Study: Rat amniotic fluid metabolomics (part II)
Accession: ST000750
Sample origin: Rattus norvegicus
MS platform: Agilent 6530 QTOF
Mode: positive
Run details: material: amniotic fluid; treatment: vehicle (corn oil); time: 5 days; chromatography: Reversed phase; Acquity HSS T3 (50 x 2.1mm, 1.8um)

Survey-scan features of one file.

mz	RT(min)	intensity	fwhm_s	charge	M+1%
128.979	22.92	1.8e3	8	-	-
293.247	22.94	4.6e3	3	-	-
166.100	22.94	3.9e3	3	-	-
653.477	22.94	2.2e3	3	-	-
97.974	22.94	1.9e3	5	-	-
591.458	22.94	1.8e3	3	-	-
349.273	22.95	9.7e3	6	-	-
411.237	22.95	6.3e3	6	1	35
592.492	22.95	4.3e3	3	-	-
351.260	22.95	4.0e3	8	-	-
368.218	22.95	3.8e3	7	-	-
879.740	22.95	2.5e3	24	1	64
146.956	22.96	2.8e3	10	-	-
282.280	22.96	2.3e3	12	-	-
565.412	22.96	2.1e3	3	-	-
413.250	22.96	1.8e3	4	-	-
465.371	22.96	4.9e3	11	-	-
193.126	22.97	8.9e3	12	-	-
167.064	22.97	5.5e3	4	-	-
407.323	22.97	2.2e3	8	-	-
272.940	22.97	2.0e3	19	-	-
511.361	22.97	1.9e3	5	-	-
905.761	22.97	1.9e3	10	-	-
286.253	22.98	8.6e3	3	-	-
687.550	22.98	5.6e3	22	1	51
234.154	22.98	2.8e3	11	-	-
64.016	22.98	2.7e3	15	-	-
473.349	22.98	1.8e3	6	-	-
379.285	22.99	6.2e3	7	-	-
441.324	22.99	2.6e3	3	-	-
672.430	22.99	2.5e3	3	-	-
167.624	22.99	1.9e3	8	-	-
429.214	23.00	5.3e3	2	-	-
175.622	23.00	4.1e3	6	-	-
650.424	23.00	3.1e3	3	1	47
155.128	23.00	2.3e3	31	-	-
168.018	23.00	2.1e3	4	-	-
355.223	23.00	1.9e3	5	-	-
606.397	23.01	5.7e3	2	2	69
187.983	23.01	4.0e3	29	-	-
628.407	23.01	3.9e3	3	2	77
375.291	23.01	2.5e3	4	-	-
431.247	23.01	2.4e3	5	-	-
347.228	23.01	7.2e3	4	-	-
562.369	23.01	6.8e3	3	2	64
584.383	23.01	6.0e3	3	2	67
381.382	23.01	6.0e3	3	1	36
392.245	23.01	3.3e3	3	-	-
155.003	23.01	3.2e3	14	-	-
174.117	23.01	2.7e3	4	-	-
208.153	23.01	2.7e3	2	-	-
214.985	23.01	2.6e3	10	-	-
282.278	23.01	1.8e3	13	-	-
518.346	23.02	7.2e3	3	2	60
540.356	23.02	6.9e3	3	2	77
374.283	23.02	6.8e3	3	-	-
174.620	23.02	6.4e3	2	2	31
154.102	23.02	6.2e3	2	2	21
420.281	23.02	4.7e3	3	-	-
485.347	23.02	2.3e3	4	-	-
517.371	23.02	2.2e3	8	-	-
221.147	23.02	2.0e3	13	-	-
507.350	23.02	1.8e3	7	-	-
269.247	23.03	9.6e3	3	1	22
496.331	23.03	7.5e3	3	2	48
549.333	23.03	3.1e3	2	-	-
552.361	23.03	2.9e3	3	-	-
519.353	23.03	2.2e3	3	-	-
527.814	23.03	2.0e3	2	-	-
185.989	23.04	7.1e3	105	-	-
474.318	23.04	6.0e3	3	2	53
452.305	23.04	5.2e3	3	2	42
439.319	23.04	4.0e3	4	-	-
220.647	23.04	3.8e3	15	-	-
370.360	23.04	2.6e3	3	-	-
505.307	23.04	2.6e3	2	-	-
200.134	23.04	2.2e3	7	-	-
161.971	23.04	2.1e3	10	-	-
203.053	23.04	2.0e3	15	-	-
897.733	23.04	1.8e3	16	-	-
461.282	23.05	1.9e3	2	-	-
188.918	23.06	4.8e3	19	-	-
463.356	23.06	4.6e3	3	1	48
169.106	23.06	2.2e3	13	-	-
363.285	23.06	1.8e3	5	-	-
451.156	23.06	1.8e3	5	-	-
346.307	23.06	4.7e3	3	-	-
705.507	23.06	2.5e3	4	-	-
374.300	23.06	2.4e3	4	-	-
397.238	23.07	8.0e3	4	1	31
361.298	23.07	4.6e3	3	-	-
182.973	23.07	4.5e3	22	-	-
199.125	23.07	3.5e3	3	-	-
661.476	23.07	3.3e3	3	-	-
617.460	23.07	3.0e3	5	-	-
392.283	23.07	2.7e3	4	-	-
573.434	23.07	2.6e3	3	-	-
324.324	23.07	2.4e3	3	-	-
391.285	23.08	8.8e3	4	-	-
436.343	23.08	8.3e3	3	1	33
127.981	23.08	5.9e3	28	-	-
74.097	23.08	4.0e3	4	-	-
529.406	23.08	2.9e3	3	-	-
256.145	23.08	2.9e3	3	-	-
493.210	23.08	2.6e3	3	-	-
429.244	23.08	2.4e3	3	-	-
103.962	23.08	2.4e3	101	-	-
464.368	23.08	2.4e3	6	-	-
71.085	23.08	1.9e3	5	-	-
149.018	23.08	1.8e3	3	-	-
350.240	23.09	5.3e3	4	2	58
117.956	23.09	2.2e3	24	-	-
97.975	23.09	2.1e3	7	-	-
524.362	23.09	1.9e3	4	-	-
100.961	23.10	2.6e3	34	-	-
441.345	23.10	2.5e3	4	-	-
157.083	23.10	2.1e3	17	-	-
403.220	23.11	3.7e3	3	-	-
351.272	23.11	2.3e3	4	-	-
211.932	23.11	2.2e3	14	-	-
181.111	23.11	4.9e3	3	-	-
231.089	23.11	4.4e3	3	2	28
244.088	23.11	2.8e3	3	-	-
235.168	23.11	2.6e3	3	-	-
357.229	23.11	2.3e3	4	-	-
221.151	23.11	2.1e3	3	-	-
326.238	23.13	5.3e3	2	-	-
158.996	23.14	3.1e3	48	-	-
469.362	23.14	2.1e3	6	-	-
200.133	23.14	2.1e3	7	-	-
373.242	23.15	2.8e3	4	-	-
317.245	23.15	2.6e3	3	-	-
561.399	23.15	1.8e3	6	-	-
321.245	23.16	3.0e3	4	-	-
162.116	23.16	4.0e3	5	2	24
453.185	23.16	3.9e3	4	-	-
224.607	23.16	2.8e3	4	-	-
312.327	23.17	8.2e3	3	-	-
355.252	23.17	5.0e3	4	1	27
421.254	23.17	4.9e3	3	-	-
453.250	23.17	4.0e3	3	-	-
335.305	23.17	3.3e3	3	-	-
343.738	23.17	2.8e3	3	2	46
448.274	23.17	2.4e3	3	-	-
398.248	23.17	2.2e3	3	-	-
357.151	23.17	2.0e3	3	-	-
427.251	23.18	9.2e3	4	-	-
691.456	23.18	7.3e3	3	1	44
203.144	23.18	6.4e3	5	2	36
391.216	23.18	6.2e3	4	-	-
647.453	23.18	5.7e3	3	-	-
465.371	23.18	5.6e3	5	1	34
434.212	23.18	4.9e3	3	1	40
444.256	23.18	4.6e3	4	1	43
380.227	23.18	4.3e3	5	-	-
439.281	23.18	3.9e3	4	-	-
211.607	23.18	3.8e3	5	2	31
501.372	23.18	3.6e3	2	-	-
649.456	23.18	3.5e3	4	-	-
368.246	23.18	3.4e3	5	-	-
380.295	23.18	3.2e3	3	-	-
681.428	23.18	2.9e3	3	-	-
225.118	23.18	2.2e3	3	-	-
411.248	23.18	2.2e3	3	-	-
634.533	23.18	2.1e3	2	-	-
440.187	23.18	2.1e3	3	-	-
971.808	23.18	1.9e3	4	1	80
386.226	23.18	1.9e3	3	-	-
368.317	23.18	1.9e3	2	-	-
390.333	23.19	4.3e3	3	-	-
631.398	23.19	2.4e3	3	1	43
307.255	23.19	2.2e3	5	-	-
688.528	23.19	1.9e3	4	-	-
853.725	23.20	9.9e3	7	1	70
127.956	23.20	7.5e3	28	-	-
907.772	23.20	5.3e3	7	1	68
927.740	23.20	2.3e3	9	-	-
457.327	23.21	2.6e3	4	-	-
409.321	23.22	2.9e3	6	-	-
420.287	23.22	2.3e3	6	-	-
613.266	23.22	1.8e3	3	-	-
749.599	23.23	8.9e3	3	1	54
997.895	23.23	8.6e3	3	1	72
767.574	23.23	5.5e3	3	1	52
724.594	23.23	5.0e3	4	-	-
583.257	23.23	4.1e3	3	1	48
240.629	23.23	3.6e3	5	-	-
438.270	23.23	3.1e3	4	-	-
511.298	23.23	3.0e3	4	-	-
771.576	23.23	2.8e3	3	1	50
190.645	23.23	2.6e3	5	2	29
406.320	23.23	2.0e3	4	-	-
442.265	23.24	6.1e3	4	1	38
731.593	23.24	4.3e3	4	1	51
770.587	23.24	4.1e3	3	-	-
802.625	23.24	3.7e3	3	1	65
490.283	23.24	3.4e3	4	1	31
345.351	23.24	3.4e3	3	-	-
696.151	23.24	3.2e3	2	-	-
873.303	23.24	3.2e3	2	2	60
534.969	23.24	2.8e3	3	-	-
418.283	23.24	2.8e3	5	-	-
526.248	23.24	2.6e3	4	-	-
535.971	23.24	2.3e3	3	2	61
428.306	23.24	2.2e3	4	-	-
704.627	23.24	2.1e3	2	-	-
845.568	23.24	1.8e3	4	1	72
412.266	23.25	7.9e3	5	-	-
376.300	23.25	7.3e3	6	1	36
552.251	23.25	3.4e3	2	-	-
253.628	23.25	2.6e3	5	-	-
321.315	23.25	2.0e3	2	-	-
419.287	23.26	5.1e3	5	-	-
465.295	23.26	4.1e3	5	1	38
399.258	23.26	3.2e3	3	-	-
603.366	23.26	3.0e3	4	-	-
370.384	23.26	4.1e3	4	-	-
473.347	23.26	2.2e3	11	-	-
561.400	23.26	2.0e3	6	-	-
429.318	23.26	2.0e3	4	-	-
349.241	23.26	1.8e3	3	-	-
441.326	23.27	8.4e3	4	-	-
345.279	23.28	6.7e3	3	-	-
146.958	23.28	3.5e3	74	-	-
192.118	23.29	7.3e3	3	2	33
425.250	23.29	2.4e3	11	-	-
128.980	23.30	2.2e3	10	-	-
97.972	23.30	1.9e3	12	-	-
579.392	23.31	3.8e3	3	-	-
664.437	23.31	3.2e3	4	2	79
686.449	23.31	2.9e3	3	-	-
642.422	23.31	5.2e3	3	2	67
200.134	23.31	2.6e3	14	-	-
214.986	23.31	2.5e3	16	-	-
473.353	23.31	1.9e3	10	-	-
196.136	23.32	8.9e3	4	2	25
620.411	23.32	5.7e3	3	2	70
651.397	23.32	2.0e3	3	-	-
463.355	23.33	9.9e3	3	1	33
598.395	23.33	8.8e3	3	2	45
290.238	23.33	8.7e3	3	-	-
370.355	23.33	5.0e3	4	-	-
295.196	23.33	3.5e3	34	-	-
599.412	23.33	2.2e3	4	-	-
629.381	23.33	1.9e3	4	2	78
576.384	23.34	8.4e3	3	2	61
554.374	23.34	8.1e3	4	2	60
220.648	23.34	4.5e3	16	-	-
319.201	23.34	3.2e3	11	-	-
221.147	23.34	2.3e3	16	-	-
585.362	23.35	4.1e3	4	-	-
336.224	23.35	3.1e3	21	-	-
607.375	23.35	2.8e3	3	2	70
585.855	23.35	2.5e3	2	-	-
411.324	23.35	2.3e3	2	-	-
532.358	23.36	8.7e3	3	2	60
423.341	23.36	3.7e3	2	-	-
563.348	23.36	3.5e3	3	2	64
386.339	23.36	3.4e3	3	-	-
579.423	23.36	1.9e3	4	-	-
360.556	23.36	1.8e3	4	-	-
180.118	23.36	8.9e3	3	2	24
510.346	23.36	8.8e3	3	2	67
321.278	23.36	7.8e3	4	-	-
541.332	23.36	3.7e3	4	2	45
214.982	23.36	2.7e3	5	-	-
337.238	23.36	1.9e3	4	-	-
365.268	23.36	1.8e3	3	-	-
488.333	23.37	8.1e3	3	2	51
182.972	23.37	4.4e3	36	-	-
519.321	23.37	4.0e3	2	2	54
466.332	23.38	5.2e3	4	-	-
497.308	23.38	3.0e3	3	2	54
466.823	23.38	2.8e3	4	-	-
395.308	23.38	2.8e3	4	-	-
909.645	23.38	2.1e3	4	-	-
272.942	23.38	2.1e3	2	-	-
465.371	23.39	5.4e3	4	-	-
444.308	23.39	4.1e3	3	2	53
395.224	23.39	2.8e3	20	-	-
688.549	23.39	2.3e3	27	-	-
597.390	23.39	2.3e3	7	-	-
865.622	23.39	2.2e3	2	1	61
422.305	23.40	2.7e3	7	-	-
191.021	23.40	2.1e3	57	-	-
290.931	23.40	1.9e3	5	-	-
421.332	23.41	2.9e3	14	-	-
777.573	23.41	2.9e3	4	-	-
571.399	23.41	2.7e3	4	-	-
821.597	23.41	2.5e3	3	1	48
155.128	23.41	2.3e3	80	-	-
455.347	23.41	2.0e3	2	-	-
149.953	23.41	1.8e3	8	-	-
611.409	23.42	7.0e3	4	1	49
374.339	23.42	6.9e3	3	1	26
733.546	23.42	3.5e3	4	1	54
352.359	23.42	2.2e3	3	-	-
316.253	23.43	3.8e3	2	-	-
501.357	23.43	2.6e3	5	1	39
645.490	23.44	2.6e3	4	1	47
689.532	23.44	2.5e3	4	-	-
347.295	23.45	6.3e3	3	1	26
144.977	23.45	5.7e3	88	-	-
309.208	23.46	3.0e3	16	-	-
601.466	23.46	2.2e3	3	-	-
272.942	23.46	2.0e3	3	-	-
557.442	23.46	2.2e3	4	-	-
473.359	23.47	6.0e3	4	1	34
433.328	23.47	2.4e3	3	-	-
513.413	23.47	2.3e3	3	-	-
469.380	23.49	2.9e3	4	1	39
182.631	23.49	2.6e3	5	-	-
318.941	23.49	2.0e3	9	-	-
188.978	23.50	6.0e3	81	-	-
633.856	23.50	4.4e3	4	-	-
687.551	23.50	3.6e3	27	-	-
381.330	23.50	2.7e3	3	-	-
128.980	23.50	2.2e3	10	-	-
170.996	23.50	1.9e3	6	-	-
304.262	23.51	2.7e3	44	-	-
167.064	23.51	5.9e3	10	-	-
455.325	23.51	3.5e3	7	-	-
897.729	23.51	2.3e3	16	-	-
717.556	23.52	2.7e3	5	1	44
178.950	23.52	2.2e3	14	-	-
286.931	23.52	2.1e3	57	-	-
423.255	23.52	1.9e3	6	-	-
378.256	23.53	4.5e3	3	2	37
445.369	23.53	3.4e3	3	1	36
117.959	23.53	2.5e3	3	-	-
319.201	23.54	3.3e3	23	-	-
127.966	23.55	8.2e3	8	-	-
178.951	23.56	2.3e3	33	-	-
425.337	23.56	6.0e3	2	-	-
454.337	23.56	2.9e3	12	-	-
210.169	23.57	9.2e3	3	2	31
424.310	23.57	5.9e3	4	-	-
189.656	23.57	5.3e3	4	-	-
214.984	23.57	2.8e3	19	-	-
385.412	23.57	2.1e3	4	-	-
182.630	23.57	1.8e3	3	-	-
673.581	23.58	5.9e3	44	-	-
483.312	23.58	3.9e3	2	1	27
531.814	23.58	3.5e3	4	2	58
351.253	23.58	2.6e3	7	-	-
453.334	23.59	8.6e3	12	-	-
117.955	23.59	2.1e3	2	-	-
170.990	23.59	1.8e3	6	-	-
255.944	23.60	2.2e3	47	-	-
451.285	23.60	2.2e3	2	-	-
675.544	23.61	7.8e3	3	1	40
127.981	23.61	6.2e3	6	-	-
697.539	23.61	3.1e3	4	-	-
127.957	23.61	9.1e3	20	-	-
439.353	23.61	3.8e3	4	-	-
601.527	23.61	3.2e3	3	1	43
229.944	23.61	2.6e3	74	-	-
930.759	23.61	2.2e3	20	-	-
336.222	23.62	2.8e3	13	-	-
373.311	23.62	1.9e3	2	-	-
450.330	23.63	4.3e3	4	-	-
395.289	23.63	3.2e3	2	-	-
206.135	23.63	2.7e3	4	-	-
202.664	23.64	9.1e3	3	2	23
223.176	23.64	4.1e3	4	2	33
411.431	23.64	4.0e3	3	-	-
437.361	23.64	3.9e3	5	1	32
422.296	23.64	3.1e3	3	-	-
397.413	23.64	2.8e3	3	-	-
404.331	23.64	2.7e3	4	-	-
405.336	23.65	2.3e3	5	1	38
133.971	23.65	2.3e3	14	-	-
323.232	23.65	2.2e3	8	-	-
117.958	23.65	2.2e3	5	-	-
358.731	23.66	5.2e3	4	-	-
678.509	23.66	3.7e3	5	1	51
700.489	23.66	2.3e3	4	-	-
377.275	23.66	2.3e3	3	-	-
127.963	23.67	9.6e3	3	-	-
907.772	23.67	6.3e3	40	-	-
147.954	23.67	5.9e3	105	-	-
611.409	23.68	6.0e3	4	1	33
612.411	23.68	2.6e3	4	-	-
854.729	23.69	7.7e3	40	-	-
385.308	23.69	3.6e3	3	-	-
884.765	23.69	2.2e3	41	-	-
879.739	23.69	2.1e3	41	-	-
897.732	23.69	2.1e3	11	1	70
728.568	23.69	2.0e3	8	-	-
884.611	23.70	3.6e3	3	1	52
100.960	23.70	2.5e3	4	-	-
723.543	23.71	8.5e3	3	1	46
379.247	23.71	3.5e3	3	-	-
450.792	23.71	3.4e3	4	-	-
290.932	23.71	2.4e3	10	-	-
151.036	23.71	1.9e3	60	-	-
463.379	23.71	1.9e3	7	-	-
412.234	23.71	2.6e3	5	-	-
304.943	23.71	2.6e3	16	-	-
117.955	23.71	2.1e3	3	-	-
